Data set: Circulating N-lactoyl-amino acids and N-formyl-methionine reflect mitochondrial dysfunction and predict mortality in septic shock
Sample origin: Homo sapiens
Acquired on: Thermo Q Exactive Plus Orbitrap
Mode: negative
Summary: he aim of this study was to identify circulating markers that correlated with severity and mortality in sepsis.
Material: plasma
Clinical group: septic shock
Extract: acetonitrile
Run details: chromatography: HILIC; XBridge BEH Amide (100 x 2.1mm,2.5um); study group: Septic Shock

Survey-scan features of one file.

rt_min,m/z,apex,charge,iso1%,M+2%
3.21,783.478,6.6e4,-,-,-
3.23,85.030,1.0e6,1,7,-
3.23,111.020,4.3e5,-,-,-
3.23,328.757,1.7e5,-,-,-
3.23,137.892,1.5e5,-,-,-
3.23,325.050,1.3e5,-,-,-
3.23,291.075,1.3e5,-,-,-
3.23,344.731,1.0e5,-,-,-
3.23,324.762,1.0e5,-,-,-
3.23,228.993,1.0e5,-,-,-
3.23,236.093,8.8e4,-,-,-
3.23,110.025,8.2e4,-,-,-
3.23,138.986,7.3e4,-,-,-
3.23,271.048,7.3e4,-,-,-
3.23,116.035,5.4e4,-,-,-
3.25,113.049,1.3e6,-,-,-
3.25,136.892,1.1e6,-,-,-
3.25,179.048,1.0e6,-,-,-
3.25,96.922,8.7e5,-,-,-
3.25,152.884,8.6e5,-,-,-
3.25,257.078,4.2e5,-,-,-
3.25,148.040,3.5e5,-,-,-
3.25,154.881,3.3e5,-,-,-
3.25,211.061,3.1e5,-,-,-
3.25,132.045,2.9e5,-,-,-
3.25,484.283,2.8e5,1,23,-
3.25,147.030,2.7e5,-,-,-
3.25,281.114,2.4e5,-,-,-
3.25,159.103,2.3e5,-,-,-
3.25,115.004,2.0e5,-,-,-
3.25,272.795,1.9e5,-,-,-
3.25,388.009,1.8e5,-,-,-
3.25,334.118,1.5e5,-,-,-
3.25,132.868,1.4e5,-,-,-
3.25,292.071,1.4e5,-,-,-
3.25,342.733,1.3e5,-,-,-
3.25,160.040,1.1e5,-,-,-
3.25,384.718,9.8e4,-,-,-
3.25,200.093,9.7e4,-,-,-
3.25,162.012,9.6e4,-,-,-
3.25,398.104,9.1e4,-,-,-
3.25,93.035,8.7e4,-,-,-
3.25,83.014,7.9e4,-,-,-
3.25,343.060,7.8e4,-,-,-
3.25,340.736,6.7e4,-,-,-
3.25,273.171,6.6e4,-,-,-
3.25,102.038,5.9e4,-,-,-
3.27,101.061,1.1e6,-,-,-
3.27,245.139,7.8e5,-,-,-
3.27,210.842,4.7e5,-,-,-
3.27,77.040,4.0e5,-,-,-
3.27,110.899,3.5e5,-,-,-
3.27,481.185,2.7e5,-,-,-
3.27,197.032,2.4e5,-,-,-
3.27,145.014,2.2e5,-,-,-
3.27,159.030,2.0e5,-,-,-
3.27,132.900,1.8e5,-,-,-
3.27,226.816,1.7e5,-,-,-
3.27,107.050,1.5e5,-,-,-
3.27,169.834,1.2e5,-,-,-
3.27,142.015,1.1e5,-,-,-
3.27,257.043,9.6e4,-,-,-
3.27,155.058,8.2e4,-,-,-
3.27,209.012,7.4e4,-,-,-
3.27,312.074,7.1e4,-,-,-
3.27,257.140,6.7e4,-,-,-
3.27,442.142,5.7e4,-,-,-
3.29,112.048,8.4e5,-,-,-
3.29,99.009,7.7e5,-,-,-
3.29,270.798,4.8e5,-,-,-
3.29,212.839,2.7e5,-,-,-
3.29,284.775,2.5e5,-,-,-
3.29,176.762,2.0e5,-,-,-
3.29,179.355,1.9e5,-,-,-
3.29,226.997,1.8e5,-,-,-
3.29,419.221,1.8e5,-,-,-
3.29,178.068,1.4e5,-,-,-
3.29,123.902,1.1e5,-,-,-
3.29,275.104,1.1e5,-,-,-
3.29,275.036,1.0e5,-,-,-
3.29,166.860,1.0e5,-,-,-
3.29,122.976,1.0e5,-,-,-
3.29,264.018,1.0e5,-,-,-
3.29,240.028,8.4e4,-,-,-
3.29,197.015,7.6e4,-,-,-
3.29,400.692,5.8e4,-,-,-
3.29,254.070,5.7e4,-,-,-
3.31,150.887,7.9e5,-,-,-
3.31,263.063,7.7e5,-,-,-
3.31,389.137,7.3e5,1,23,32
3.31,268.801,6.9e5,-,-,-
3.31,294.993,6.5e5,-,-,-
3.31,98.967,5.2e5,-,-,-
3.31,108.902,5.0e5,-,-,-
3.31,266.804,4.5e5,-,-,-
3.31,261.087,4.0e5,-,-,-
3.31,208.845,3.8e5,-,-,-
3.31,267.135,3.5e5,-,-,-
3.31,221.030,3.3e5,-,-,-
3.31,216.124,3.2e5,-,-,-
3.31,181.042,3.1e5,-,-,-
3.31,248.096,2.9e5,-,-,-
3.31,265.060,2.8e5,-,-,-
3.31,419.111,2.6e5,-,-,-
3.31,286.772,2.2e5,-,-,-
3.31,214.996,2.0e5,-,-,-
3.31,282.778,1.5e5,-,-,-
3.31,331.072,1.3e5,-,-,-
3.31,440.139,1.3e5,-,-,-
3.31,92.051,1.2e5,-,-,-
3.31,208.061,1.2e5,-,-,-
3.31,421.109,1.2e5,-,-,-
3.31,313.120,1.1e5,-,-,-
3.31,151.022,1.1e5,-,-,-
3.31,386.715,1.1e5,-,-,-
3.31,182.032,9.9e4,-,-,-
3.31,335.117,9.7e4,-,-,-
3.31,224.819,9.2e4,-,-,-
3.31,486.280,8.9e4,-,-,-
3.31,433.236,8.8e4,-,-,-
3.31,309.055,8.2e4,-,-,-
3.31,293.128,8.1e4,-,-,-
3.31,168.858,8.0e4,-,-,-
3.31,371.094,7.0e4,-,-,-
3.31,256.132,5.7e4,-,-,-
3.31,390.007,5.3e4,-,-,-
3.33,161.009,1.3e6,-,-,-
3.33,324.100,1.1e6,1,17,-
3.33,360.077,9.1e5,1,17,36
3.33,176.039,9.1e5,-,-,-
3.33,160.842,7.0e5,-,-,-
3.33,188.093,6.0e5,-,-,-
3.33,311.070,5.7e5,-,-,-
3.33,270.044,4.5e5,-,-,-
3.33,182.028,4.0e5,-,-,-
3.33,225.007,3.3e5,-,-,-
3.33,239.093,3.1e5,-,-,-
3.33,222.077,3.1e5,-,-,-
3.33,465.249,2.7e5,1,33,-
3.33,149.025,2.6e5,-,-,-
3.33,243.027,2.6e5,-,-,-
3.33,526.248,2.3e5,1,31,-
3.33,162.023,2.3e5,-,-,-
3.33,229.038,2.2e5,-,-,-
3.33,268.065,2.2e5,-,-,-
3.33,443.257,2.2e5,-,-,-
3.33,326.760,2.0e5,-,-,-
3.33,225.065,1.9e5,-,-,-
3.33,149.072,1.9e5,-,-,-
3.33,164.836,1.9e5,-,-,-
3.33,311.078,1.8e5,-,-,-
3.33,279.112,1.8e5,-,-,-
3.33,371.105,1.7e5,-,-,-
3.33,249.088,1.6e5,-,-,-
3.33,361.151,1.6e5,-,-,-
3.33,387.166,1.5e5,-,-,-
3.33,329.152,1.5e5,-,-,-
3.33,291.112,1.4e5,-,-,-
3.33,262.112,1.4e5,-,-,-
3.33,219.037,1.4e5,-,-,-
3.33,263.084,1.3e5,-,-,-
3.33,149.045,1.3e5,-,-,-
3.33,130.957,1.2e5,-,-,-
3.33,476.183,1.1e5,-,-,-
3.33,293.997,1.1e5,-,-,-
3.33,268.029,1.1e5,-,-,-
3.33,155.046,1.0e5,-,-,-
3.33,238.108,1.0e5,-,-,-
3.33,301.051,1.0e5,-,-,-
3.33,317.106,9.9e4,-,-,-
3.33,333.039,9.7e4,-,-,-
3.33,233.022,9.5e4,-,-,-
3.33,180.012,8.8e4,-,-,-
3.33,180.067,8.8e4,-,-,-
3.33,277.096,8.8e4,-,-,-
3.33,327.066,8.6e4,-,-,-
3.33,283.109,8.4e4,-,-,-
3.33,501.226,8.0e4,-,-,-
3.33,245.025,7.6e4,-,-,-
3.33,445.254,7.2e4,-,-,-
3.33,273.057,6.6e4,-,-,-
3.33,112.896,5.7e4,-,-,-
3.33,168.832,5.4e4,-,-,-
3.33,158.847,4.8e4,-,-,-
3.35,164.058,1.2e6,1,6,-
3.35,173.057,9.6e5,1,9,-
3.35,158.003,9.0e5,-,-,-
3.35,163.040,8.7e5,1,9,-
3.35,135.045,8.7e5,1,11,-
3.35,162.839,6.0e5,-,-,-
3.35,220.971,3.8e5,-,-,-
3.35,137.024,3.5e5,-,-,-
3.35,174.964,3.2e5,-,-,-
3.35,158.082,3.2e5,-,-,-
3.35,71.014,3.1e5,-,-,-
3.35,179.038,2.8e5,-,-,-
3.35,200.035,2.8e5,-,-,-
3.35,258.992,2.4e5,-,-,-
3.35,175.072,2.2e5,-,-,-
3.35,173.004,2.1e5,-,-,-
